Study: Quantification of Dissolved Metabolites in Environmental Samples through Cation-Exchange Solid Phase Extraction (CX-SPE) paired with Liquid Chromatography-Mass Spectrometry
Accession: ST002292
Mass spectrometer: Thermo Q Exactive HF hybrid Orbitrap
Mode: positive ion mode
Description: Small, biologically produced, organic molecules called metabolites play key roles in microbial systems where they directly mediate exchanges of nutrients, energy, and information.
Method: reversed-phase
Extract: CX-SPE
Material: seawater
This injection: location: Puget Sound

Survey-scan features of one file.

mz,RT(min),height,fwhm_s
192.945,0.69,7.3e6,2
157.074,0.69,6.8e6,3
122.081,0.69,5.5e6,2
447.878,0.69,4.1e6,1
159.077,0.69,3.9e6,2
532.855,0.69,2.3e6,1
547.102,0.69,1.9e6,2
111.069,0.69,1.8e6,3
293.896,0.69,1.7e6,1
378.874,0.69,1.6e6,1
249.898,0.69,1.5e6,2
334.876,0.69,1.3e6,2
617.833,0.69,1.1e6,1
419.854,0.69,1.1e6,2
463.852,0.69,9.0e5,1
632.079,0.69,8.4e5,2
208.919,0.69,7.2e5,1
548.829,0.69,6.7e5,1
504.831,0.69,6.4e5,1
156.077,0.69,5.7e5,2
717.057,0.69,5.0e5,1
106.087,0.70,1.1e7,2
377.146,0.70,1.0e7,3
129.066,0.70,7.1e6,2
169.072,0.70,4.4e6,2
121.032,0.70,4.0e6,2
462.124,0.70,3.5e6,2
93.074,0.70,2.1e6,3
104.071,0.70,1.7e6,2
376.143,0.70,1.5e6,3
147.077,0.70,1.4e6,2
196.108,0.70,1.2e6,2
161.092,0.70,1.2e6,3
130.050,0.70,1.1e6,2
148.061,0.70,1.0e6,3
134.081,0.70,8.6e5,2
162.076,0.70,8.3e5,3
164.092,0.70,8.0e5,2
191.054,0.70,7.0e5,3
151.062,0.70,6.6e5,2
